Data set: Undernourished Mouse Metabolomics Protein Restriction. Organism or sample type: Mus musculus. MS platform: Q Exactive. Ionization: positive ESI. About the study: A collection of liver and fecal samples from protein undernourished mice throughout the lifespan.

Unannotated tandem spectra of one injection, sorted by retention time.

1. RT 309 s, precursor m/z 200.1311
<pre>
55.0552  0.35
55.9354  0.64
76.0404  0.39
97.1024  0.29
128.9525  1.00
135.9473  0.34
146.9634  0.46
153.9581  0.19
158.9636  0.27
200.1306  0.16
</pre>

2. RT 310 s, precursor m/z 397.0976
<pre>
97.0297  0.22
113.0249  0.24
125.0250  0.41
147.0459  0.19
153.0202  0.48
165.0201  0.36
272.1313  1.00
273.0794  0.27
277.0376  0.69
397.0975  0.53
</pre>

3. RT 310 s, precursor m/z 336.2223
<pre>
55.0552  0.08
60.0818  0.07
81.0710  0.07
85.0295  1.00
91.0557  0.08
101.0610  0.06
105.0713  0.11
147.1189  0.12
166.0878  0.09
336.2214  0.49
</pre>

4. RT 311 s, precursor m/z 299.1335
<pre>
51.0239  0.04
53.0396  0.30
77.0395  0.27
91.0429  0.08
95.0504  0.73
105.0462  0.74
161.0214  0.02
167.0751  0.07
194.0866  0.03
299.1331  1.00
</pre>

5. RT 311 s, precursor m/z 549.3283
<pre>
107.0505  0.12
126.0238  0.72
197.1353  0.12
199.1510  0.12
307.2473  0.14
335.2405  0.18
460.2580  0.21
478.2680  1.00
496.2808  0.21
514.2866  0.22
</pre>

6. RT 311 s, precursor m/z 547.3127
<pre>
81.0709  0.07
93.0712  0.11
95.0870  0.15
105.0713  0.08
107.0871  0.10
119.0871  0.07
126.0237  0.53
133.1028  0.07
387.2581  0.43
512.2742  1.00
</pre>

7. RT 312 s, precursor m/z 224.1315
<pre>
58.0661  0.12
60.0818  0.08
79.0552  0.23
91.0555  0.19
93.0711  0.69
113.9654  0.08
119.0506  0.07
121.0664  0.25
165.0569  0.35
224.1310  1.00
</pre>

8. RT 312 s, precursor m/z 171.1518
<pre>
55.0552  0.25
69.0708  0.05
72.0454  0.92
83.0866  0.27
89.0721  0.78
89.9412  0.06
111.0819  0.07
125.0975  0.04
148.9791  0.14
171.1514  1.00
</pre>

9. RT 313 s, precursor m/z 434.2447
<pre>
71.0865  0.03
97.0659  0.03
121.0300  0.02
135.0823  0.67
177.1294  0.03
181.0883  1.00
237.1515  0.50
</pre>

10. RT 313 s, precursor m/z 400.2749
<pre>
60.0818  0.20
69.0707  0.09
81.0710  0.09
85.0295  0.70
93.0713  0.10
95.0868  0.10
119.0873  0.08
126.0230  0.08
221.1566  0.08
400.2742  1.00
</pre>

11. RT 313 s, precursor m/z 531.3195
<pre>
93.0712  0.12
95.0867  0.17
105.0711  0.12
126.0237  1.00
147.1188  0.15
335.2381  0.14
353.2519  0.12
478.2687  0.69
496.2776  0.35
514.2863  0.17
</pre>

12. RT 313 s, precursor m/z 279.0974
<pre>
57.0709  0.03
149.0254  0.56
173.0539  0.05
183.0374  0.02
186.9911  0.02
201.0490  0.29
219.0597  0.38
279.0969  1.00
</pre>

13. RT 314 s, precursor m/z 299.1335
<pre>
51.0239  0.03
53.0396  0.31
77.0395  0.25
81.0345  0.03
91.0428  0.10
95.0504  0.74
105.0462  0.92
194.0864  0.03
299.1329  1.00
</pre>

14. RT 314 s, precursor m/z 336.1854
<pre>
67.0552  0.03
76.0402  0.03
81.0709  0.05
109.1026  0.04
137.0981  0.10
165.0932  1.00
184.0993  0.08
243.1408  0.03
261.1517  0.17
336.1844  0.06
</pre>

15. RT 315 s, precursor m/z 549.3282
<pre>
126.0237  0.59
143.0874  0.14
253.1984  0.13
255.2141  0.17
335.2415  0.17
460.2568  0.21
478.2686  1.00
496.2787  0.23
514.2849  0.22
532.3007  0.15
</pre>

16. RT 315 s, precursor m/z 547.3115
<pre>
81.0709  0.14
93.0711  0.15
95.0867  0.18
126.0236  0.54
133.1033  0.10
145.1031  0.10
299.1782  0.14
387.2567  0.42
494.2627  0.09
512.2734  1.00
</pre>

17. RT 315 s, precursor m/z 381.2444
<pre>
76.0404  0.04
81.0709  0.04
88.1256  0.03
97.0662  0.04
165.0932  1.00
184.0997  0.07
243.1417  0.05
261.1516  0.20
336.1850  0.35
</pre>

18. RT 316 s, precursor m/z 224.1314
<pre>
58.0661  0.16
60.0818  0.08
79.0553  0.22
91.0554  0.16
93.0711  0.69
113.9653  0.09
119.0507  0.10
121.0665  0.21
165.0569  0.38
224.1310  1.00
</pre>

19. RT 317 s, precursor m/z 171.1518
<pre>
55.0552  0.24
72.0454  0.88
83.0865  0.29
89.0721  0.81
89.9411  0.07
109.1024  0.08
111.0819  0.07
130.9682  0.06
148.9790  0.09
171.1514  1.00
</pre>

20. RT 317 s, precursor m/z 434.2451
<pre>
71.0865  0.15
95.0867  0.10
97.0662  0.11
99.0453  0.12
123.0819  0.11
135.0824  0.62
149.0255  0.08
157.0879  0.08
181.0886  1.00
237.1515  0.70
</pre>

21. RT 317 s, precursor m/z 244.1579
<pre>
67.0552  0.60
76.0403  0.47
81.0710  0.27
105.0713  0.14
107.0870  0.13
109.1026  1.00
123.0821  0.19
127.1134  0.67
169.0881  0.20
244.1573  0.51
</pre>

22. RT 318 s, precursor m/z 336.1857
<pre>
76.0403  0.04
81.0710  0.07
85.0295  0.17
109.1027  0.06
120.0824  0.07
137.0978  0.13
165.0933  1.00
184.0995  0.09
261.1523  0.14
336.1868  0.05
</pre>

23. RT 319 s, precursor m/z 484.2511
<pre>
110.0616  0.10
152.0724  0.18
166.0883  0.16
180.1042  0.17
258.1384  0.08
271.1485  0.18
303.1749  0.09
331.1687  0.24
359.1643  1.00
484.2488  0.07
</pre>

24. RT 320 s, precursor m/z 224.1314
<pre>
58.0662  0.14
60.0818  0.08
79.0553  0.20
91.0554  0.20
93.0712  0.70
113.9654  0.08
119.0511  0.08
121.0664  0.22
165.0569  0.38
224.1311  1.00
</pre>

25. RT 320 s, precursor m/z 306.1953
<pre>
59.0501  0.09
67.0552  0.11
69.0709  0.12
95.0503  0.08
97.0661  0.25
101.0609  0.18
111.0819  0.12
113.0613  1.00
180.1044  0.31
181.1082  0.35
</pre>

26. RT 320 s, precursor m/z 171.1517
<pre>
55.0553  0.31
72.0454  1.00
83.0866  0.30
89.0721  0.97
89.9410  0.10
95.0870  0.08
109.1027  0.18
111.0820  0.17
148.9791  0.13
171.1515  0.99
</pre>

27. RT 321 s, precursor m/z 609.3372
<pre>
120.0823  0.03
124.0775  0.20
136.0775  0.02
138.0933  0.07
164.0730  0.05
180.1044  1.00
303.1744  0.42
317.1530  0.03
466.2419  0.03
484.2508  0.06
</pre>

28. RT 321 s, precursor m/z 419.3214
<pre>
57.0709  0.63
67.0548  0.05
71.0865  1.00
85.1023  0.56
97.0658  0.06
121.0299  0.08
149.0255  0.92
207.8655  0.06
246.7734  0.07
</pre>

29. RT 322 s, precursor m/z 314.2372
<pre>
60.0817  0.04
69.0710  0.03
81.0709  0.02
85.0295  1.00
111.0457  0.02
153.1295  0.05
157.0512  0.04
255.1619  0.13
314.2365  0.37
</pre>

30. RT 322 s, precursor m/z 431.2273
<pre>
69.0709  0.07
95.0867  0.12
123.0821  0.08
126.0235  0.33
151.0774  1.00
191.1096  0.17
215.1099  0.06
276.1294  0.09
289.1830  0.10
414.2007  0.20
</pre>

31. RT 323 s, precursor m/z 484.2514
<pre>
81.0708  0.06
95.0864  0.06
110.0616  0.15
124.0775  0.07
152.0727  0.20
166.0885  0.10
180.1044  0.16
271.1486  0.11
331.1689  0.27
359.1648  1.00
</pre>

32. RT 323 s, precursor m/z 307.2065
<pre>
55.0553  0.08
83.0867  0.15
108.0820  0.03
122.0981  0.75
126.0931  0.09
164.1090  0.15
182.1201  1.00
247.1834  0.17
289.1945  0.04
307.2056  0.21
</pre>

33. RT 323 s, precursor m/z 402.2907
<pre>
60.0817  0.15
81.0710  0.05
85.0295  1.00
93.0714  0.06
95.0866  0.09
97.0665  0.05
121.1030  0.06
144.1039  0.04
259.1941  0.09
402.2900  0.75
</pre>

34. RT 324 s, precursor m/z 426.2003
<pre>
69.0709  0.11
95.0869  0.09
126.0238  0.14
137.0979  0.10
149.0983  0.09
165.0933  1.00
203.1091  0.18
283.1735  0.16
301.1845  0.22
426.1989  0.19
</pre>

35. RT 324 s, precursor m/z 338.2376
<pre>
57.0344  0.05
60.0817  0.09
79.0553  0.10
85.0295  1.00
93.0713  0.09
121.1034  0.04
149.1346  0.04
279.1625  0.09
314.8085  0.04
338.2366  0.63
</pre>

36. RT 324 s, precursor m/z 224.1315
<pre>
58.0661  0.12
60.0818  0.09
79.0553  0.32
91.0555  0.21
93.0712  0.74
119.0506  0.09
121.0664  0.20
121.1032  0.08
165.0568  0.37
224.1311  1.00
</pre>

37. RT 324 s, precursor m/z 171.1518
<pre>
55.0552  0.31
72.0454  0.96
83.0867  0.26
89.0721  0.91
93.0709  0.06
107.0870  0.06
111.0820  0.09
113.0610  0.06
148.9791  0.10
171.1515  1.00
</pre>

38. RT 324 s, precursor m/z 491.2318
<pre>
67.0553  0.11
70.0297  0.07
88.0405  1.00
91.0555  0.10
93.0712  0.07
105.0714  0.11
119.0872  0.08
120.0132  0.06
402.1822  0.24
491.2301  0.24
</pre>

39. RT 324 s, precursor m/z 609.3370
<pre>
124.0774  0.20
136.0775  0.04
136.1141  0.04
138.0931  0.08
162.0929  0.03
164.0727  0.07
180.1043  1.00
287.1435  0.04
303.1741  0.45
484.2515  0.10
</pre>

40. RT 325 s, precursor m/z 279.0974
<pre>
57.0709  0.03
97.0657  0.02
149.0253  0.48
171.0381  0.03
173.0540  0.06
201.0488  0.29
205.0880  0.02
219.0599  0.41
221.1187  0.03
279.0971  1.00
</pre>

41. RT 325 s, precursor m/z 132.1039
<pre>
69.0710  0.06
86.0976  1.00
88.0055  0.25
89.0031  0.16
97.0109  0.12
98.0086  0.07
115.9658  0.05
132.1035  0.03
</pre>

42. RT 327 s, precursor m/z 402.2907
<pre>
60.0818  0.15
67.0552  0.11
81.0710  0.32
85.0295  0.15
93.0712  0.10
95.0868  0.29
121.1029  0.11
137.1344  0.10
155.1451  0.10
402.2900  1.00
</pre>

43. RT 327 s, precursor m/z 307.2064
<pre>
55.0552  0.11
83.0867  0.17
119.0871  0.08
122.0981  0.99
126.0928  0.12
137.0619  0.15
164.1091  0.14
182.1201  1.00
247.1835  0.20
307.2063  0.20
</pre>

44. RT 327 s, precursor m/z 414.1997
<pre>
85.0295  0.18
95.0868  0.07
123.0822  0.10
126.0236  0.26
151.0774  1.00
191.1085  0.16
264.1286  0.07
271.1720  0.07
276.1296  0.06
289.1833  0.09
</pre>

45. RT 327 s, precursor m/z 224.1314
<pre>
58.0662  0.16
60.0819  0.08
79.0553  0.32
91.0554  0.24
93.0712  0.80
113.9652  0.07
119.0508  0.08
121.0665  0.24
165.0569  0.40
224.1311  1.00
</pre>

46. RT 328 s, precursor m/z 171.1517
<pre>
55.0552  0.23
71.9302  0.04
72.0454  0.99
83.0866  0.28
89.0722  0.81
93.0713  0.04
111.0819  0.09
113.0616  0.05
148.9791  0.12
171.1515  1.00
</pre>

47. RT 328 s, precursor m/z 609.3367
<pre>
120.0825  0.06
124.0775  0.22
136.0766  0.05
138.0939  0.07
164.0728  0.07
180.1041  1.00
287.1434  0.07
303.1736  0.41
360.3024  0.05
484.2482  0.13
</pre>

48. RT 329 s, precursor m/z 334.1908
<pre>
55.0552  0.20
57.0345  0.21
69.0708  0.29
95.0869  0.36
97.0661  1.00
101.0611  0.45
109.0664  0.28
113.0613  0.45
115.0769  0.20
131.0721  0.36
</pre>

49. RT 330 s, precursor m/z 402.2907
<pre>
67.0553  0.12
81.0711  0.38
85.0296  0.12
93.0710  0.10
95.0869  0.32
121.1031  0.12
137.1343  0.11
155.1452  0.11
199.1718  0.10
402.2903  1.00
</pre>

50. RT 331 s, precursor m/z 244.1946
<pre>
55.0553  0.13
69.0709  0.10
81.0709  0.14
83.0866  0.14
93.0711  0.08
95.0868  0.12
107.0871  0.08
163.1504  0.10
180.1771  0.20
226.1831  1.00
</pre>

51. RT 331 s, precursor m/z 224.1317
<pre>
58.0662  0.14
60.0819  0.10
79.0553  0.26
91.0555  0.16
93.0712  0.70
113.9650  0.07
119.0510  0.06
121.0665  0.21
165.0568  0.46
224.1311  1.00
</pre>

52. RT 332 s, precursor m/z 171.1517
<pre>
55.0553  0.20
67.0552  0.04
72.0454  1.00
83.0865  0.31
89.0721  0.84
100.1134  0.04
111.0822  0.10
113.0613  0.07
153.0924  0.06
171.1514  0.92
</pre>

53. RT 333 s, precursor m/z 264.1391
<pre>
97.0659  0.08
123.0821  0.08
138.0695  0.29
150.0697  0.25
151.0775  1.00
189.0927  0.11
218.1336  0.08
229.1260  0.08
246.1274  0.24
264.1393  0.95
</pre>

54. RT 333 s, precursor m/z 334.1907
<pre>
57.0347  0.18
69.0709  0.36
79.0554  0.19
95.0868  0.26
97.0662  1.00
101.0612  0.55
109.0663  0.21
113.0613  0.55
115.0771  0.21
149.0619  0.26
</pre>

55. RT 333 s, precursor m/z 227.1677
<pre>
57.0709  0.16
69.0709  0.02
81.0709  0.04
107.0871  0.03
109.1028  0.02
123.0821  0.05
125.0980  0.04
153.0932  0.11
209.1565  1.00
227.1670  0.06
</pre>

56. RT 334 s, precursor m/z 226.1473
<pre>
67.0553  0.67
76.0404  0.41
81.0710  0.90
83.0867  0.47
107.0872  0.42
109.1028  1.00
116.9735  0.43
117.9813  0.64
161.9720  0.41
180.1772  0.67
</pre>

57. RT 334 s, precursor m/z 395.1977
<pre>
79.0552  0.16
124.0774  0.25
198.0944  0.20
212.1095  0.32
226.1259  0.43
271.1234  0.98
272.1315  0.73
313.1861  0.22
331.1964  0.16
395.2010  1.00
</pre>

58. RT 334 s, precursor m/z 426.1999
<pre>
109.1027  0.09
126.0236  0.16
137.0980  0.12
149.0978  0.14
165.0933  1.00
189.0939  0.11
203.1097  0.33
283.1736  0.14
301.1844  0.35
426.2006  0.30
</pre>

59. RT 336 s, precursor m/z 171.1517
<pre>
55.0552  0.22
69.0708  0.04
72.0454  0.88
83.0867  0.25
89.0721  0.88
111.0821  0.09
125.0979  0.06
130.9678  0.04
148.9794  0.05
171.1514  1.00
</pre>

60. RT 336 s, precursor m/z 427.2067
<pre>
126.0237  0.14
137.0980  0.17
164.0852  0.10
165.0932  1.00
166.0962  0.21
203.1092  0.10
301.1838  0.09
302.1894  0.10
307.0471  0.08
427.2068  0.65
</pre>

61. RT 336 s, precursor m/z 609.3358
<pre>
106.0668  0.10
108.0822  0.31
148.0776  0.47
150.0934  0.26
166.0885  1.00
167.0919  0.09
168.1041  0.43
180.1045  0.10
291.1740  0.35
293.1899  0.42
</pre>

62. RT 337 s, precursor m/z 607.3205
<pre>
106.0665  0.09
148.0776  0.43
166.0885  1.00
180.1046  0.06
273.1642  0.06
291.1740  0.36
303.1737  0.03
305.1528  0.02
359.1646  0.02
</pre>

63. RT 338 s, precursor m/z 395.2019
<pre>
107.0506  0.10
120.0824  0.16
124.0773  0.22
198.0940  0.19
212.1098  0.34
226.1254  0.42
254.1213  0.08
271.1236  1.00
272.1313  0.70
395.2012  0.98
</pre>

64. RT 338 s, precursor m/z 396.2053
<pre>
120.0827  0.17
124.0773  0.22
212.1100  0.28
213.1134  0.21
226.1255  0.32
227.1293  0.20
271.1236  0.65
272.1292  1.00
273.1349  0.35
396.2045  0.65
</pre>

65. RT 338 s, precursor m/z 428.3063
<pre>
60.0818  0.11
67.0552  0.07
81.0710  0.08
85.0295  0.60
95.0867  0.06
121.1029  0.06
137.0979  0.15
165.0932  1.00
276.1299  0.08
428.3060  0.53
</pre>

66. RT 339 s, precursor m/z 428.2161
<pre>
60.0818  0.16
67.0552  0.08
81.0710  0.12
85.0296  0.85
95.0867  0.08
109.1029  0.09
121.1026  0.10
137.0982  0.14
165.0933  1.00
276.1295  0.09
</pre>

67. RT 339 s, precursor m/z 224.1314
<pre>
58.0661  0.12
60.0818  0.10
79.0552  0.26
91.0555  0.19
93.0711  0.73
113.9653  0.10
119.0508  0.09
121.0665  0.22
165.0569  0.37
224.1311  1.00
</pre>

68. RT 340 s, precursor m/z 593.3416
<pre>
136.0778  0.14
164.0726  0.15
180.1042  0.15
211.1255  0.16
225.1417  0.12
285.1634  0.39
343.1697  0.50
344.1769  1.00
468.2582  0.12
593.3405  0.78
</pre>

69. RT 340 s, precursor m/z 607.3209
<pre>
106.0665  0.07
124.0777  0.03
148.0776  0.35
166.0885  1.00
180.1042  0.10
273.1630  0.06
291.1740  0.39
303.1744  0.04
305.1540  0.02
607.3179  0.02
</pre>

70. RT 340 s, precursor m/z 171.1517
<pre>
55.0553  0.23
71.9303  0.04
72.0453  1.00
83.0866  0.30
89.0721  0.86
100.1134  0.05
111.0822  0.06
148.9794  0.08
171.1514  0.90
</pre>

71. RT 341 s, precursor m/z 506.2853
<pre>
81.0709  0.13
93.0711  0.12
95.0866  0.14
105.0715  0.11
107.0869  0.14
119.0870  0.13
159.1188  0.12
213.1662  0.11
355.2678  1.00
373.2787  0.64
</pre>

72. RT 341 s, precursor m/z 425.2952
<pre>
93.0711  0.13
95.0870  0.14
143.0875  0.11
145.1029  0.11
157.1038  0.10
159.1191  0.12
165.0933  0.11
183.1195  0.11
353.2519  1.00
371.2630  0.76
</pre>

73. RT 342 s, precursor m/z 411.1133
<pre>
97.0298  0.19
113.0248  0.20
125.0248  0.29
147.0456  0.22
167.0361  1.00
179.0363  0.59
197.0476  0.10
287.0954  0.28
291.0534  0.92
411.1134  0.31
</pre>

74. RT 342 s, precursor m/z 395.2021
<pre>
107.0506  0.05
120.0824  0.12
124.0774  0.27
198.0942  0.18
212.1098  0.34
226.1256  0.37
254.1202  0.08
271.1239  1.00
272.1315  0.68
395.2014  0.91
</pre>

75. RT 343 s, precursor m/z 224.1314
<pre>
58.0661  0.14
60.0817  0.08
79.0553  0.23
91.0554  0.16
93.0712  0.69
113.9654  0.07
119.0508  0.08
121.0665  0.23
165.0568  0.35
224.1311  1.00
</pre>

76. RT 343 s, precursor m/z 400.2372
<pre>
107.0506  0.77
108.0822  0.82
109.0857  0.25
150.0935  0.25
168.1042  1.00
169.1080  0.31
274.1476  0.40
275.1500  0.38
294.1929  0.29
400.2353  0.34
</pre>

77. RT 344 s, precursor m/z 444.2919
<pre>
83.0864  0.10
107.0506  0.46
108.0823  0.50
150.0933  0.22
168.1042  1.00
214.1251  0.20
274.1470  0.45
275.1797  0.15
293.1897  0.34
399.2323  0.95
</pre>

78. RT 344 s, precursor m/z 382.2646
<pre>
60.0818  0.29
67.0552  0.14
81.0710  0.15
85.0295  0.92
91.0554  0.10
93.0711  0.11
95.0869  0.12
161.1344  0.10
232.1210  0.56
382.2635  1.00
</pre>

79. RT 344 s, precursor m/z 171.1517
<pre>
55.0553  0.22
72.0453  1.00
83.0866  0.36
89.0721  0.92
100.1132  0.05
111.0821  0.08
114.8606  0.03
148.9791  0.05
164.1289  0.03
171.1515  0.83
</pre>

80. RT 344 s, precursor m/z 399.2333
<pre>
83.0866  0.15
107.0506  0.64
108.0823  0.71
150.0934  0.27
168.1042  1.00
214.1255  0.24
274.1472  0.56
275.1790  0.18
293.1898  0.44
399.2327  0.35
</pre>

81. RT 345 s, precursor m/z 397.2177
<pre>
55.0553  0.09
83.0866  0.12
126.0931  0.08
150.0936  0.03
196.1145  0.04
198.0940  0.04
212.1095  0.07
254.1211  0.03
272.1314  1.00
397.2167  0.11
</pre>

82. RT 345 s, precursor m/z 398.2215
<pre>
55.0552  0.16
83.0866  0.17
84.0901  0.05
107.0508  0.05
126.0931  0.10
212.1098  0.10
213.1129  0.06
272.1316  1.00
273.1348  0.74
398.2208  0.10
</pre>

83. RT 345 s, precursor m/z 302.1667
<pre>
97.0662  0.20
99.0455  0.35
101.0612  0.12
113.0615  0.16
127.0767  0.14
157.0877  0.21
167.1089  0.11
243.1523  0.56
287.1433  0.30
302.1664  1.00
</pre>

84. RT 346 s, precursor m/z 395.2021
<pre>
79.0552  0.07
107.0505  0.15
120.0824  0.18
124.0773  0.27
198.0944  0.11
212.1101  0.34
226.1257  0.38
271.1235  1.00
272.1312  0.65
395.2010  0.70
</pre>

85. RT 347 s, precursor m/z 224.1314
<pre>
58.0661  0.14
60.0818  0.09
79.0553  0.24
91.0554  0.22
93.0711  0.72
113.9650  0.09
119.0506  0.10
121.0664  0.22
165.0570  0.36
224.1310  1.00
</pre>

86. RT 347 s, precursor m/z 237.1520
<pre>
95.0869  0.12
109.1027  0.10
119.0870  0.14
123.0822  0.26
135.1190  0.14
137.0979  0.43
159.1187  0.34
161.0984  0.20
177.1298  0.20
179.1091  1.00
</pre>

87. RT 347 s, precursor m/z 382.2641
<pre>
60.0818  0.25
67.0552  0.13
81.0710  0.15
85.0295  0.85
91.0556  0.11
93.0710  0.11
95.0868  0.12
119.0871  0.10
232.1210  0.50
382.2635  1.00
</pre>

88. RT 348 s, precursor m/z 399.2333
<pre>
83.0867  0.21
107.0506  0.63
108.0823  0.75
150.0932  0.30
168.1042  1.00
214.1260  0.27
274.1468  0.65
275.1789  0.18
293.1904  0.48
399.2333  0.35
</pre>

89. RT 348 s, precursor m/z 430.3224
<pre>
60.0818  0.13
69.0707  0.03
81.0709  0.03
85.0296  1.00
95.0868  0.04
109.1023  0.03
121.1028  0.03
144.1039  0.04
287.2254  0.07
430.3217  0.74
</pre>

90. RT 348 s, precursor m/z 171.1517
<pre>
55.0553  0.23
56.0145  0.03
72.0454  0.94
83.0866  0.31
89.0722  0.87
107.0867  0.04
111.0820  0.05
125.0982  0.03
171.1516  1.00
</pre>

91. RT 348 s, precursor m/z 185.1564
<pre>
58.9436  0.14
69.0709  0.16
85.0659  0.16
109.1025  0.18
114.9578  0.31
116.9735  0.88
117.9813  1.00
123.1185  0.58
161.9718  0.14
167.1453  0.13
</pre>

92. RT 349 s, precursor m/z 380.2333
<pre>
57.0345  0.18
97.0661  0.47
99.0454  0.35
107.0508  0.23
165.0206  1.00
166.0240  0.49
183.0320  0.26
274.0829  0.23
285.0797  0.18
286.0822  0.42
</pre>

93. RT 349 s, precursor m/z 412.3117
<pre>
105.0712  0.10
107.0873  0.10
119.0872  0.11
133.1027  0.09
159.1189  0.09
171.1189  0.14
281.2296  0.09
323.2415  0.11
341.2519  1.00
359.2621  0.53
</pre>

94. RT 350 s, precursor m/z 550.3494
<pre>
81.0712  0.27
95.0868  0.19
105.0713  0.20
107.0869  0.17
109.1028  0.30
119.0873  0.19
145.1033  0.19
381.3199  1.00
399.3306  0.85
417.3410  0.80
</pre>

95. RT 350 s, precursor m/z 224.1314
<pre>
58.0662  0.14
60.0818  0.09
79.0553  0.24
91.0554  0.18
93.0712  0.67
113.9652  0.07
119.0510  0.09
121.0664  0.21
165.0568  0.39
224.1311  1.00
</pre>

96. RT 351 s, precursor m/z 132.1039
<pre>
69.0709  0.06
86.0976  1.00
88.0054  0.33
89.0031  0.23
97.0109  0.15
98.0087  0.09
115.9656  0.07
116.9735  0.02
117.9612  0.05
</pre>

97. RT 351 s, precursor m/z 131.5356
<pre>
69.0709  0.04
79.0000  0.03
86.0976  1.00
88.0054  0.47
97.0109  0.19
115.9657  0.07
116.9737  0.02
</pre>

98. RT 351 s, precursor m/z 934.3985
<pre>
103.0559  0.03
121.0301  0.15
122.0381  0.07
131.0509  0.13
137.0616  1.00
163.0774  0.06
167.0732  0.04
181.0882  0.06
301.1107  0.09
383.1528  0.11
</pre>

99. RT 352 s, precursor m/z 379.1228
<pre>
107.0506  0.20
141.0203  0.04
147.0459  0.09
153.0203  0.14
165.0205  1.00
183.0313  0.28
259.0628  0.03
273.0793  0.21
285.0793  0.48
379.1221  0.42
</pre>

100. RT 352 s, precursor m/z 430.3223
<pre>
60.0818  0.15
69.0707  0.05
79.0553  0.04
81.0710  0.06
83.0866  0.05
85.0295  1.00
95.0868  0.05
109.1026  0.05
287.2245  0.11
430.3218  0.79
</pre>
